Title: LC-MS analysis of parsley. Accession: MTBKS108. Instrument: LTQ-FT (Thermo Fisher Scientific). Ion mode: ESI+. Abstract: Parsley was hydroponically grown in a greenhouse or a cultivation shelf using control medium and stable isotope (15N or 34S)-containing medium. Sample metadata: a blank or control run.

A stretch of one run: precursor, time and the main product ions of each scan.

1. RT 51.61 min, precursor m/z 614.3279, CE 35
```
606.0764, 25
604.6650, 30
599.0803, 23
597.7233, 78
596.6118, 75
595.7114, 83
594.9111, 16
591.2991, 82
590.0220, 36
587.3558, 54
585.9493, 18
578.3244, 100
577.3194, 44
572.6033, 92
569.5676, 40
567.7945, 43
556.9998, 30
554.6425, 10
552.8732, 17
533.7419, 28
527.5177, 31
525.3090, 35
466.0848, 20
465.4585, 7
447.2205, 26
352.1481, 22
251.2458, 6
223.2299, 14
```

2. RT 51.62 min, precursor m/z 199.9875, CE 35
```
158.8625, 100
```

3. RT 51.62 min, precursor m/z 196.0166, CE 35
```
178.1525, 10
177.1355, 6
168.1163, 7
154.8690, 94
151.8950, 6
151.0349, 3
138.9449, 14
138.0786, 100
134.0712, 3
132.8790, 4
95.0938, 3
88.9865, 6
```

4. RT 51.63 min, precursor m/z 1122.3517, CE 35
```
1069.7040, 4
991.1864, 19
990.1169, 100
891.1128, 13
890.1105, 25
879.2203, 4
878.1537, 39
858.9005, 5
791.0432, 4
790.2253, 6
779.0271, 7
778.2357, 14
724.5220, 4
678.4557, 5
655.1437, 10
578.2537, 3
553.9750, 5
533.9985, 11
```

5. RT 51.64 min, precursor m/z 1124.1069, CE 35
```
1108.7366, 7
1080.2343, 11
1037.0195, 16
992.0620, 8
990.8750, 100
892.1339, 38
555.0177, 6
```

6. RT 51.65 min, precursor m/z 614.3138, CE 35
```
612.5654, 14
603.7364, 12
597.3743, 23
596.5158, 62
595.7780, 56
589.3764, 12
578.2496, 8
576.0868, 22
573.0070, 4
569.2002, 17
568.0544, 100
560.4756, 22
557.5993, 14
551.8668, 18
544.7275, 31
541.6271, 7
520.5735, 14
509.5115, 72
499.8538, 34
484.0244, 6
438.4492, 16
428.0364, 10
390.1314, 5
366.8264, 51
325.3416, 6
304.7709, 8
223.0029, 35
189.0143, 14
```

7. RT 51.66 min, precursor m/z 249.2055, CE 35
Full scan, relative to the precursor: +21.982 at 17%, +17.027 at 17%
```
231.0819, 11
208.0038, 5
203.0367, 5
174.9858, 7
173.0299, 100
116.9589, 8
114.8531, 25
100.9350, 8
```

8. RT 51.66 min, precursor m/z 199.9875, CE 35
```
158.8593, 100
```

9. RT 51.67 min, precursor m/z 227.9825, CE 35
```
210.0016, 5
186.9705, 100
```

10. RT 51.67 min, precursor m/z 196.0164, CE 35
```
180.1491, 3
178.1731, 7
177.0217, 5
154.9360, 84
151.8595, 5
151.1904, 5
139.0654, 11
138.0060, 100
133.0274, 5
95.0450, 4
```

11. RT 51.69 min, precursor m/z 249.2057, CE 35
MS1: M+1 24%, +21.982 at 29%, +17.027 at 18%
```
231.0089, 14
229.0068, 3
221.1106, 4
205.1541, 3
192.9935, 4
174.9392, 8
173.0001, 100
116.9346, 18
115.0363, 29
100.8823, 5
```

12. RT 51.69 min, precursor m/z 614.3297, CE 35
```
605.2694, 37
601.6804, 49
597.3294, 21
596.4332, 65
595.5414, 100
592.7164, 28
586.7936, 33
583.5634, 69
578.5582, 22
577.6920, 6
576.1047, 15
573.2956, 16
570.0816, 41
568.8537, 6
568.0384, 22
567.3692, 85
540.5735, 32
534.6823, 5
528.8764, 13
518.1883, 9
358.4416, 45
314.0880, 7
312.9325, 31
286.9379, 81
283.3020, 13
231.1940, 10
220.2616, 49
```

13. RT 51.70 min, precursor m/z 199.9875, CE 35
```
158.8668, 100
```

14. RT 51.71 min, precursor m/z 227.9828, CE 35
```
210.2080, 6
186.9439, 100
```

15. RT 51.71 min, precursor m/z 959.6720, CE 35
```
941.1210, 48
937.9017, 79
936.2827, 46
932.2839, 46
913.2423, 26
900.1008, 100
818.9521, 37
704.4346, 12
```

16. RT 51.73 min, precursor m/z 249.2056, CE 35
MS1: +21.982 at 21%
```
231.1158, 11
208.0548, 4
174.9882, 9
172.9322, 100
117.0062, 12
114.9457, 31
100.9269, 6
```

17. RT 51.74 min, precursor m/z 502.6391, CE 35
```
487.1856, 4
485.0373, 100
484.0737, 28
479.2220, 4
467.2572, 4
466.1573, 7
465.2699, 8
461.4534, 10
459.9792, 23
459.0165, 13
457.2327, 7
456.4497, 8
446.7789, 4
441.1289, 8
439.9775, 4
437.7062, 5
416.0340, 3
400.0840, 6
385.3434, 6
311.2325, 5
264.9409, 3
236.9000, 4
```

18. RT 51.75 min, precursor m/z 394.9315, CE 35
```
383.3767, 25
378.8768, 12
377.3650, 100
376.1385, 93
374.0281, 8
364.2063, 14
359.3531, 8
353.9134, 28
351.8935, 22
351.0770, 21
339.2856, 11
337.1173, 17
331.2035, 14
321.1436, 10
310.9704, 22
300.2313, 7
289.1530, 8
287.2864, 8
285.1381, 10
268.0958, 8
265.2216, 15
253.1747, 7
233.2949, 7
199.2116, 16
157.0059, 8
154.8419, 12
134.9115, 7
126.9560, 8
```

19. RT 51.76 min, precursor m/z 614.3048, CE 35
```
597.2060, 100
596.2339, 28
595.1990, 84
594.1793, 32
591.6993, 31
586.5385, 31
585.2910, 16
578.1787, 21
572.8898, 52
572.1756, 11
571.5136, 20
570.7193, 23
569.3825, 13
568.2556, 17
567.6373, 44
565.2103, 31
554.4003, 14
530.0457, 25
528.4297, 5
524.2863, 15
509.4450, 29
485.5004, 26
453.3933, 8
362.2910, 5
331.1107, 19
323.6923, 8
273.9448, 7
221.2127, 16
```

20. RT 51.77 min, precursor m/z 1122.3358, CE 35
```
991.3323, 26
990.1891, 100
970.0817, 4
890.7360, 4
890.0256, 34
879.1277, 8
878.3005, 29
858.1139, 4
778.1710, 22
678.0732, 3
666.0093, 4
401.9780, 3
```

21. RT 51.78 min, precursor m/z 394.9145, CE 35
```
377.2551, 100
376.2616, 71
366.8961, 8
362.7318, 13
359.0277, 11
353.7965, 18
351.2719, 8
349.2356, 5
338.8989, 5
338.0255, 7
335.1740, 9
327.2249, 5
325.3610, 6
324.1783, 13
321.3460, 6
319.2273, 12
306.8899, 13
254.2709, 5
239.1875, 6
229.2866, 5
204.9285, 10
201.2311, 8
199.1675, 5
176.9823, 5
155.9814, 7
150.8163, 9
149.0797, 10
133.0831, 11
```

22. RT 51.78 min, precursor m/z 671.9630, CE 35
```
664.8056, 13
655.2159, 26
653.9457, 100
646.6695, 9
645.7255, 14
636.4987, 25
627.8281, 10
626.7628, 29
625.6652, 29
619.1560, 17
613.6403, 14
606.3911, 12
598.3190, 11
586.4193, 17
583.4727, 20
567.1398, 35
562.9548, 11
558.1292, 19
542.5101, 10
518.3312, 26
516.0272, 16
514.3388, 24
507.1652, 64
485.7513, 33
463.2656, 95
421.2527, 26
244.1037, 23
242.7253, 24
```

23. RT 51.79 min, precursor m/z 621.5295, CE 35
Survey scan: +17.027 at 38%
```
603.8417, 30
602.8540, 100
601.3839, 15
595.0472, 11
585.2322, 16
580.1259, 6
576.8146, 23
576.0680, 38
574.8577, 29
559.6268, 11
545.2596, 11
535.0568, 18
523.5479, 9
499.1236, 25
489.4991, 9
476.3932, 20
475.4885, 11
473.0930, 14
465.0051, 11
447.2891, 9
419.3320, 12
396.2309, 7
395.1930, 9
389.3385, 11
329.1559, 12
320.1929, 55
312.9935, 29
255.0894, 49
```

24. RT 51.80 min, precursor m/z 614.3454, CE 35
```
608.7940, 10
602.4568, 9
599.0328, 25
597.1981, 100
596.1423, 48
595.0131, 33
591.4511, 20
590.6033, 29
588.7164, 12
585.5617, 11
584.8926, 22
577.7448, 10
571.8669, 14
570.2773, 18
568.7526, 18
568.0526, 22
567.3618, 48
554.2162, 9
541.2444, 13
520.6403, 11
463.2556, 10
460.3500, 14
445.2781, 18
406.9257, 12
388.1700, 8
305.1360, 12
292.9646, 8
243.0922, 9
```

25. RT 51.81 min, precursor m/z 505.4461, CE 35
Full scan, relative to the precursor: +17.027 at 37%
```
501.9171, 14
496.3381, 23
493.3731, 12
488.8773, 15
488.1175, 94
487.1161, 97
485.8810, 18
481.3495, 6
469.0843, 25
464.2673, 37
460.2083, 18
459.0488, 11
453.4199, 14
447.2896, 18
444.8523, 14
443.4974, 6
415.2422, 21
409.2953, 6
407.3995, 8
385.2560, 7
341.3539, 9
312.9313, 63
310.7711, 100
302.1316, 13
267.1540, 6
254.9030, 49
233.1709, 40
157.1157, 6
```

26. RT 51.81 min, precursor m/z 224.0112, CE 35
```
208.1304, 11
207.1393, 19
206.0433, 5
205.1847, 3
182.9771, 100
165.0797, 4
153.1240, 13
151.9388, 5
149.1952, 3
```

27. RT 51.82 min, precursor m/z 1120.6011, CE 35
```
1102.1741, 74
1082.5581, 100
1078.7380, 23
1074.6752, 17
1073.9260, 45
990.1792, 83
989.2167, 22
890.1703, 48
878.4364, 59
679.5817, 62
```

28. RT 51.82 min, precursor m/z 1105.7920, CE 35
```
1096.5901, 100
1087.0659, 25
1085.5159, 73
1075.9386, 32
```

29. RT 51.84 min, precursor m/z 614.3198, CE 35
```
604.8152, 26
597.0710, 22
596.0082, 100
593.7977, 13
586.3176, 9
573.8259, 8
571.0491, 23
569.2294, 21
567.7469, 38
559.4926, 15
549.7061, 49
531.7205, 14
525.7067, 11
521.2333, 5
506.9501, 22
506.1130, 12
503.6800, 7
481.3787, 24
472.5465, 12
462.7286, 8
461.6868, 20
459.3963, 6
446.2947, 34
425.9620, 9
414.8635, 20
404.2728, 30
402.7640, 12
367.2413, 10
```

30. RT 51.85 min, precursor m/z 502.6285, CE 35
```
493.3811, 19
485.4514, 100
484.5069, 64
483.8485, 31
478.4481, 6
474.5043, 11
467.1776, 23
462.2661, 46
459.2874, 20
458.2459, 16
457.4452, 5
454.1952, 16
440.9393, 19
439.3216, 6
428.7155, 7
426.0711, 13
421.4456, 8
415.0193, 7
403.4689, 11
398.2993, 16
373.7162, 14
368.1320, 5
366.9128, 15
274.3378, 10
264.1920, 11
224.2489, 8
211.2069, 5
181.1956, 3
```

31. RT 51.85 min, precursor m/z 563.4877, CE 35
```
557.5521, 8
555.7403, 7
554.2147, 34
551.7258, 13
549.8727, 26
546.1039, 59
545.3135, 48
544.6097, 64
537.7150, 9
535.3897, 5
532.6028, 21
528.7435, 19
521.7136, 13
518.2813, 23
505.3442, 16
492.4908, 20
460.2945, 7
447.5458, 16
413.6626, 10
397.0529, 17
384.2830, 9
370.7143, 19
369.3060, 22
313.1807, 100
278.1160, 6
255.2397, 83
232.8720, 40
203.9802, 23
```

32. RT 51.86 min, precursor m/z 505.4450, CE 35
```
495.9572, 26
487.6999, 42
486.7751, 86
479.0143, 8
478.1522, 35
460.3749, 25
459.1325, 45
445.2084, 9
415.2199, 18
413.0012, 11
399.4034, 12
392.8834, 6
370.7014, 37
338.2779, 5
313.2318, 100
311.3661, 79
290.9320, 12
283.3127, 11
281.3124, 11
254.7753, 70
251.3039, 6
232.7562, 25
212.9766, 14
205.1758, 13
194.9088, 12
193.2481, 15
184.8253, 14
175.1336, 8
```

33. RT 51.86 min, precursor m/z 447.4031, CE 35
```
430.2229, 23
429.1779, 100
426.9609, 9
424.8232, 9
419.1308, 20
411.3529, 43
406.9173, 4
406.2038, 8
404.9971, 12
403.7981, 7
401.0920, 12
394.3161, 10
391.6682, 8
389.3830, 9
387.4431, 5
372.0481, 6
368.0454, 5
350.8168, 7
331.3707, 8
329.2416, 11
313.2711, 46
284.9931, 8
270.1453, 19
255.0388, 36
240.8763, 4
197.0542, 4
194.9569, 6
143.1535, 4
```

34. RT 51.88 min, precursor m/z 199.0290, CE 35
```
181.1351, 4
158.0225, 100
135.0947, 4
128.1221, 6
125.0596, 4
121.0329, 11
114.0830, 5
111.0650, 13
109.1231, 3
107.0358, 12
100.0856, 5
98.0768, 4
96.9742, 20
95.0817, 9
93.0068, 12
86.0004, 5
84.0452, 3
83.0501, 22
81.0298, 9
78.9652, 4
72.0631, 6
69.0056, 7
```

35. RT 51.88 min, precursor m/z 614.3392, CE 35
```
605.3519, 10
597.0411, 35
596.1674, 100
591.1057, 12
589.8099, 12
586.0483, 9
578.0463, 21
574.0851, 8
572.7302, 27
570.6012, 3
569.5003, 23
568.8775, 18
568.2468, 10
561.1400, 6
553.4721, 11
543.0176, 4
533.4714, 11
527.6125, 9
526.9099, 4
463.1339, 15
437.4894, 12
382.2373, 9
313.9793, 8
295.1522, 10
265.2017, 61
193.0744, 6
178.0771, 54
176.9392, 14
```

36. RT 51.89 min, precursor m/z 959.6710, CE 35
```
941.7614, 62
929.0268, 84
911.8027, 82
819.4304, 100
645.3495, 92
640.1907, 85
```

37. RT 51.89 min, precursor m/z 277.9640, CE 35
```
260.1777, 35
259.2441, 47
256.8384, 4
241.1948, 15
237.0637, 90
235.2159, 100
233.1237, 5
232.0915, 4
231.1421, 55
217.2512, 4
208.8864, 3
205.0464, 5
195.1241, 7
193.1150, 4
189.1358, 6
179.2029, 7
105.0500, 6
```

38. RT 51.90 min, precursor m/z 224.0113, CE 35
```
208.1816, 8
207.0665, 14
206.0900, 3
205.1192, 7
200.9482, 9
195.0592, 4
182.9686, 100
164.9986, 5
153.0658, 11
152.0202, 3
```

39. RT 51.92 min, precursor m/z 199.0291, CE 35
```
181.0751, 6
163.1467, 3
157.9385, 100
156.1918, 4
128.1459, 6
121.0616, 13
114.0269, 9
110.9654, 16
109.0811, 5
106.9465, 17
100.0934, 10
96.9873, 22
94.9997, 15
92.9937, 9
86.0482, 6
83.0492, 23
80.9861, 14
78.9889, 7
72.0803, 5
70.9439, 4
69.0303, 12
67.0881, 3
```

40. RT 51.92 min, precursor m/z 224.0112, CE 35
```
208.9959, 4
208.1031, 10
207.2138, 21
205.9984, 5
200.9366, 11
196.0640, 5
195.1361, 4
182.8618, 100
167.1145, 3
153.0841, 6
152.1407, 10
```

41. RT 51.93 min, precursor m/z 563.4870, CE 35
```
553.9978, 11
546.0330, 20
545.2106, 100
535.1557, 9
531.7322, 23
527.7577, 10
526.8893, 26
521.8947, 13
519.5263, 18
517.2484, 8
515.1563, 11
508.2102, 6
505.2913, 11
503.6956, 8
496.8480, 17
457.1296, 19
396.2966, 11
387.3604, 14
370.4553, 25
359.3138, 11
324.6757, 13
321.2307, 18
313.1972, 21
255.1740, 37
233.1459, 19
213.0243, 7
197.0678, 7
168.9862, 17
```

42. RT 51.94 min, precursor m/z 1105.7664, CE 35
```
1090.6252, 70
1083.0709, 100
1082.1880, 39
943.4786, 36
```

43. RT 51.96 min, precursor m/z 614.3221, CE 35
```
605.1458, 13
602.1406, 15
599.8346, 8
597.0526, 100
595.9796, 77
594.3060, 21
593.3988, 10
582.0473, 6
578.1945, 28
573.1152, 31
571.0812, 9
567.9677, 46
558.7732, 7
558.1126, 19
553.3502, 44
552.0415, 14
543.2437, 18
536.8038, 14
528.2495, 9
511.7385, 6
508.2697, 21
457.3125, 15
417.3322, 13
395.0526, 7
347.3888, 15
276.2987, 17
231.0957, 6
213.2232, 24
```

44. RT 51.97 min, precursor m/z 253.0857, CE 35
```
244.1216, 4
237.9293, 4
235.0266, 100
225.1522, 36
223.1010, 6
217.0899, 10
212.0419, 5
211.2125, 9
210.0456, 4
209.1069, 19
207.2453, 13
197.1390, 5
195.0873, 23
190.9720, 4
185.0524, 5
181.9239, 4
176.9577, 14
175.1972, 8
171.0484, 6
169.1594, 5
157.0520, 5
150.9360, 55
147.1256, 5
142.9181, 4
135.0262, 13
133.1274, 8
96.9445, 8
95.0018, 8
```

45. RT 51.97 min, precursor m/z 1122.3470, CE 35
```
1039.1786, 5
991.1323, 20
990.1486, 100
891.2981, 5
890.2056, 34
879.3174, 5
878.1548, 14
808.3553, 4
778.8428, 6
778.0526, 23
678.1592, 3
```

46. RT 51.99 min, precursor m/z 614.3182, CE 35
```
602.9573, 7
597.8777, 10
597.2699, 37
596.1096, 100
593.9518, 5
578.4875, 13
572.8735, 5
571.1122, 16
569.2065, 19
568.0307, 30
560.9127, 20
560.0447, 7
556.0679, 12
555.0076, 7
544.8445, 13
543.9678, 12
514.7181, 5
508.1323, 14
503.7979, 9
459.2653, 7
420.4164, 5
411.0426, 9
396.1716, 10
372.0653, 10
356.4061, 19
291.2591, 5
287.0095, 6
271.1830, 15
```

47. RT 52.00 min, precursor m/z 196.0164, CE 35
```
187.0385, 4
184.1158, 6
178.1451, 6
154.9486, 70
151.8737, 4
150.9964, 6
139.0905, 16
138.0470, 100
132.9287, 4
88.9032, 3
```

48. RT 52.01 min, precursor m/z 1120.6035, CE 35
```
1102.7085, 45
1092.8213, 34
1076.4435, 9
1027.2083, 33
1017.2554, 64
990.3922, 18
894.9098, 24
878.3988, 27
762.0037, 100
566.2333, 21
```

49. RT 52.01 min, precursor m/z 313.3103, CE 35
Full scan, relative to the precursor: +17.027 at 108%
```
298.9124, 4
296.0610, 17
295.1860, 100
285.1723, 14
277.2260, 7
271.9924, 15
271.2920, 5
268.1041, 6
267.0742, 8
255.1284, 3
253.1192, 11
252.2411, 5
243.1631, 12
219.2137, 3
207.2534, 3
173.0145, 4
170.7869, 3
137.0699, 4
116.9190, 18
```

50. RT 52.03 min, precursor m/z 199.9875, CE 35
```
158.9048, 100
```

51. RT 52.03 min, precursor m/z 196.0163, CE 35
```
184.1739, 7
179.1233, 4
178.1109, 4
177.0466, 6
154.9282, 72
151.9333, 7
151.1049, 5
139.0728, 17
137.9896, 100
110.0807, 3
89.0096, 4
```
